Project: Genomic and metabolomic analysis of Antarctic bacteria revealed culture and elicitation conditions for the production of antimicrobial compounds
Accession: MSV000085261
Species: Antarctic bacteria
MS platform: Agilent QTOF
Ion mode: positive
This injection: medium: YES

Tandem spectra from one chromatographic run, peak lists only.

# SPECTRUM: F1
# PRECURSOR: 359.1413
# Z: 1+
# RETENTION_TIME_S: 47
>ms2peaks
55.9237 -- 38, 59.0365 -- 21, 60.9746 -- 100, 65.0257 -- 58, 70.0479 -- 22, 78.0154 -- 27, 89.0196 -- 55, 98.0570 -- 38,
104.0312 -- 31, 108.0215 -- 21, 134.9704 -- 22, 136.9917 -- 43, 141.0169 -- 27, 147.0618 -- 25, 152.9924 -- 22, 156.0336 -- 23,
160.9809 -- 46, 168.0475 -- 21
$$$$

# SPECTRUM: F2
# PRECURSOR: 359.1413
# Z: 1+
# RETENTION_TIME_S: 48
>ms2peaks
53.0245 -- 11, 56.0369 -- 14, 60.9729 -- 100, 61.0131 -- 32, 63.0085 -- 22, 68.9767 -- 27, 70.0473 -- 20, 89.0196 -- 24,
91.0360 -- 13, 97.0548 -- 17, 107.0280 -- 19, 132.9954 -- 12, 152.0290 -- 13, 159.0441 -- 16, 160.9815 -- 44, 162.0472 -- 11,
163.9966 -- 14, 234.9866 -- 11
$$$$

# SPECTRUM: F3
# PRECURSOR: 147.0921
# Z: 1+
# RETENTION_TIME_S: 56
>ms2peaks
51.0120 -- 100, 52.0129 -- 16, 64.0151 -- 11, 65.0238 -- 8, 66.0164 -- 8, 68.0204 -- 6, 75.0046 -- 5, 76.0004 -- 4,
77.0230 -- 54, 78.0192 -- 32, 78.0298 -- 21, 80.0332 -- 9, 104.0275 -- 21, 117.0306 -- 6
$$$$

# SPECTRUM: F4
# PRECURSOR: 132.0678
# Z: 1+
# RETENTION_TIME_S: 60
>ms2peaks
50.0242 -- 51, 51.0318 -- 100, 52.0282 -- 5, 52.0399 -- 5, 62.0254 -- 12, 63.0319 -- 5, 75.0302 -- 6, 77.0523 -- 10
$$$$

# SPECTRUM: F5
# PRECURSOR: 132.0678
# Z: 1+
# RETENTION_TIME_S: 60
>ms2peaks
50.0251 -- 26, 51.0325 -- 100, 52.0331 -- 12, 62.0282 -- 8, 63.0363 -- 4, 75.0343 -- 4, 76.0276 -- 5, 77.0530 -- 14,
78.0530 -- 7, 87.9232 -- 3
$$$$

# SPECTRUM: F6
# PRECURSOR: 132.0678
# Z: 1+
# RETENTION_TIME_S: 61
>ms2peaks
50.0239 -- 25, 51.0323 -- 100, 52.0361 -- 11, 56.0587 -- 9, 62.0270 -- 9, 63.0350 -- 26, 64.0280 -- 4, 64.0368 -- 4,
74.0275 -- 5, 75.0290 -- 5, 78.0607 -- 5, 88.0343 -- 4, 89.0494 -- 4
$$$$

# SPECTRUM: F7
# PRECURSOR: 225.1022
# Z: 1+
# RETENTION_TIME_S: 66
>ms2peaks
51.0148 -- 10, 53.0277 -- 7, 75.0103 -- 6, 77.0254 -- 22, 102.0310 -- 6, 114.0270 -- 9, 128.0284 -- 10, 140.0257 -- 13,
150.0195 -- 13, 151.0283 -- 51, 152.0300 -- 24, 153.0327 -- 11, 154.0356 -- 10, 177.0248 -- 18, 178.0328 -- 33, 204.0308 -- 7,
205.0402 -- 100, 206.0434 -- 27
$$$$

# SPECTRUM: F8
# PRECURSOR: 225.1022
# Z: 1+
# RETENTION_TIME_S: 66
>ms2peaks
75.0133 -- 8, 77.0295 -- 16, 78.0272 -- 12, 79.0303 -- 8, 88.0181 -- 17, 91.0439 -- 8, 114.0282 -- 8, 127.0424 -- 16,
128.0367 -- 22, 151.0375 -- 28, 152.0449 -- 19, 153.0441 -- 8, 177.0392 -- 14, 178.0445 -- 25, 179.0516 -- 18, 204.0462 -- 14,
205.0539 -- 100, 206.0586 -- 15
$$$$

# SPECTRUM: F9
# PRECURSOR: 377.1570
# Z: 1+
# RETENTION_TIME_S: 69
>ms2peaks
68.0314 -- 26, 69.0264 -- 17, 93.0209 -- 16, 109.0500 -- 12, 120.0115 -- 13, 120.0245 -- 24, 136.0542 -- 12, 149.0072 -- 26,
161.0390 -- 14, 172.0151 -- 12, 173.0229 -- 19, 200.0045 -- 20, 201.0129 -- 73, 202.0187 -- 25, 215.0252 -- 19, 216.0312 -- 100,
217.0346 -- 25, 226.0096 -- 13
$$$$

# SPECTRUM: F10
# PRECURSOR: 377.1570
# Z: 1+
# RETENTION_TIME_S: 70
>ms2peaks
68.0299 -- 10, 79.0184 -- 7, 94.0258 -- 9, 110.0050 -- 6, 115.0209 -- 6, 120.0093 -- 9, 120.0238 -- 11, 132.0182 -- 12,
133.9976 -- 9, 134.0361 -- 8, 149.0044 -- 10, 173.0215 -- 9, 188.0429 -- 7, 200.0039 -- 8, 201.0103 -- 63, 202.0143 -- 14,
216.0308 -- 100, 217.0242 -- 6
$$$$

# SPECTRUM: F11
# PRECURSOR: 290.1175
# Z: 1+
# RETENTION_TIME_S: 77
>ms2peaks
65.0214 -- 100, 75.0028 -- 28, 77.0196 -- 72, 78.0241 -- 18, 102.0185 -- 29, 103.0269 -- 19, 115.0255 -- 98, 127.0216 -- 27,
128.0307 -- 64, 129.0328 -- 20, 139.0177 -- 46, 141.0326 -- 24, 153.0220 -- 38, 166.0221 -- 56, 167.0301 -- 42, 168.0360 -- 21,
178.0228 -- 17, 202.0252 -- 24
$$$$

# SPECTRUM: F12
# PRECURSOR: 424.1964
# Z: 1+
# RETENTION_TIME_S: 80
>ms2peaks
53.0237 -- 8, 55.0035 -- 25, 70.0474 -- 4, 73.0084 -- 31, 78.0128 -- 42, 80.0269 -- 47, 81.0312 -- 5, 92.0217 -- 5,
96.0229 -- 4, 105.9987 -- 18, 116.0175 -- 3, 121.9918 -- 7, 124.0054 -- 100, 167.0249 -- 4, 196.0068 -- 10, 197.0061 -- 4,
217.0242 -- 4, 252.0385 -- 4
$$$$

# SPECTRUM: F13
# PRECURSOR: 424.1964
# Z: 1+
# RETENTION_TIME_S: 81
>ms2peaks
53.0260 -- 9, 55.0036 -- 31, 55.0422 -- 5, 57.0184 -- 7, 68.0317 -- 6, 73.0096 -- 35, 78.0143 -- 54, 80.0297 -- 33,
86.0741 -- 6, 91.0314 -- 12, 106.0009 -- 10, 118.0365 -- 4, 124.0083 -- 100, 125.0110 -- 7, 126.0066 -- 4, 131.0330 -- 7,
152.0249 -- 4, 170.0362 -- 4
$$$$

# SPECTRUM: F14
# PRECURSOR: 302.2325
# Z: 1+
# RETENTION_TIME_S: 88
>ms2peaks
55.0393 -- 100, 56.0336 -- 20, 59.0330 -- 10, 70.0464 -- 11, 71.0539 -- 70, 80.0360 -- 5, 86.0729 -- 44, 103.0250 -- 3,
122.0241 -- 3, 154.0032 -- 4, 289.0300 -- 3
$$$$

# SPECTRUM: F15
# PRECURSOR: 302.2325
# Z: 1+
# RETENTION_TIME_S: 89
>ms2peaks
55.0480 -- 100, 59.0430 -- 6, 67.0462 -- 6, 69.0631 -- 8, 70.0574 -- 31, 71.0650 -- 31, 72.0732 -- 7, 77.0332 -- 4,
79.0475 -- 4, 86.0866 -- 72, 94.0170 -- 3, 102.0200 -- 3, 103.0410 -- 3, 121.0679 -- 3, 128.0474 -- 5, 130.0469 -- 6,
167.0524 -- 5, 191.0495 -- 5
$$$$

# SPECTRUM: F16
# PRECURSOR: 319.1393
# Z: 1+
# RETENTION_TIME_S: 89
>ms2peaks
51.0105 -- 7, 64.0026 -- 17, 77.0204 -- 5, 78.0151 -- 26, 83.9701 -- 4, 91.0080 -- 18, 91.0322 -- 4, 103.0279 -- 7,
105.0204 -- 100, 106.0220 -- 4, 117.0045 -- 4, 117.0296 -- 6, 118.0122 -- 41, 119.0139 -- 7, 132.0226 -- 5, 133.0070 -- 8,
141.0386 -- 4, 160.0107 -- 6
$$$$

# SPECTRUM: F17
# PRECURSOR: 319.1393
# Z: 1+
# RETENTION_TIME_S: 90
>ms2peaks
55.0046 -- 6, 64.0038 -- 24, 67.0396 -- 5, 77.0202 -- 9, 78.0159 -- 31, 90.0110 -- 6, 90.0194 -- 7, 91.0079 -- 24,
91.0350 -- 9, 105.0207 -- 100, 106.0231 -- 9, 118.0131 -- 43, 132.0256 -- 6, 152.0178 -- 6, 160.0142 -- 6, 173.0275 -- 7,
218.0445 -- 6, 230.0361 -- 5
$$$$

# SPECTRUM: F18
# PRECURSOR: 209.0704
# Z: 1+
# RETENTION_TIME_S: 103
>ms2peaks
51.0096 -- 72, 63.0063 -- 61, 65.0222 -- 15, 73.9967 -- 34, 75.0043 -- 100, 76.0094 -- 14, 77.0190 -- 85, 78.0240 -- 17,
86.9993 -- 15, 89.0161 -- 35, 90.0189 -- 14, 101.0137 -- 21, 102.0178 -- 32, 114.0033 -- 17, 115.0245 -- 14, 126.0130 -- 28,
127.0184 -- 19, 128.0266 -- 18
$$$$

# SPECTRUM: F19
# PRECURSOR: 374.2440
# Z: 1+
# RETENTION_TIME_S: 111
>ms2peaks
57.0697 -- 33, 77.0376 -- 13, 91.0525 -- 17, 103.0538 -- 29, 115.0523 -- 76, 116.0559 -- 18, 117.0560 -- 53, 118.0611 -- 29,
124.0357 -- 9, 130.0638 -- 54, 131.0699 -- 14, 132.0799 -- 100, 140.0504 -- 10, 142.0640 -- 41, 143.0692 -- 28, 144.0793 -- 9,
158.0806 -- 13, 183.0882 -- 16
$$$$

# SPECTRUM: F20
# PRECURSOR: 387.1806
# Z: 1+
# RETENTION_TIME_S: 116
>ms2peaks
51.0162 -- 4, 69.0245 -- 4, 77.0293 -- 54, 79.0450 -- 35, 91.0437 -- 16, 93.0598 -- 6, 103.0419 -- 17, 105.0580 -- 100,
106.0610 -- 10
$$$$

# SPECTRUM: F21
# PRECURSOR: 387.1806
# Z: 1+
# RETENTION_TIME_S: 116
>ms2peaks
53.0336 -- 6, 55.0467 -- 4, 77.0299 -- 47, 79.0448 -- 47, 91.0437 -- 11, 103.0422 -- 21, 104.0446 -- 4, 105.0585 -- 100,
106.0627 -- 8
$$$$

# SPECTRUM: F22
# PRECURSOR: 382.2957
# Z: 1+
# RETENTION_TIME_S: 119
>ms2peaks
55.0478 -- 32, 71.0655 -- 18, 77.0294 -- 4, 86.0865 -- 100, 87.0904 -- 4
$$$$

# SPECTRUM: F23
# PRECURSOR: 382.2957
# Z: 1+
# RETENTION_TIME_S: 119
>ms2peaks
55.0478 -- 35, 56.0419 -- 7, 70.0567 -- 3, 71.0658 -- 12, 78.0357 -- 4, 86.0874 -- 100, 87.0890 -- 3
$$$$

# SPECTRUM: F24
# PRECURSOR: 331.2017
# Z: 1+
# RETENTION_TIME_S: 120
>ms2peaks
55.0637 -- 15, 57.0792 -- 41, 70.0778 -- 11, 77.0501 -- 19, 79.0670 -- 8, 89.0546 -- 11, 91.0702 -- 44, 92.0652 -- 7,
102.0656 -- 9, 115.0745 -- 100, 116.0686 -- 8, 117.0803 -- 57, 118.0867 -- 70, 127.0768 -- 12, 130.0880 -- 31, 132.1046 -- 15,
142.0895 -- 23, 143.0983 -- 50
$$$$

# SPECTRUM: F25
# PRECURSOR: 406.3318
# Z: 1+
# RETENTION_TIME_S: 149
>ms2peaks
55.0626 -- 4, 57.0796 -- 11, 65.0486 -- 5, 70.0763 -- 12, 88.0909 -- 5, 91.0699 -- 100, 92.0731 -- 8
$$$$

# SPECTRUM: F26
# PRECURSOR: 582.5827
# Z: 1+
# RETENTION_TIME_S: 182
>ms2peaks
55.0639 -- 4, 56.0595 -- 5, 57.0798 -- 100, 58.0747 -- 10, 70.0775 -- 35, 71.0977 -- 27, 73.0420 -- 3, 81.0827 -- 4,
85.1149 -- 4, 88.0900 -- 32, 89.0907 -- 3, 102.1076 -- 4, 106.1046 -- 5, 298.3574 -- 4, 311.3437 -- 3
$$$$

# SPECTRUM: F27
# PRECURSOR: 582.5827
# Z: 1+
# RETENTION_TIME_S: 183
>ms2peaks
57.0790 -- 100, 58.0824 -- 9, 67.0623 -- 5, 69.0793 -- 7, 70.0757 -- 43, 71.0783 -- 7, 71.0969 -- 18, 73.0411 -- 8,
83.0960 -- 4, 85.1151 -- 7, 87.0555 -- 4, 88.0890 -- 52, 95.0985 -- 5, 97.0838 -- 7, 102.1101 -- 9, 106.1051 -- 7,
109.1206 -- 4, 311.3475 -- 6
$$$$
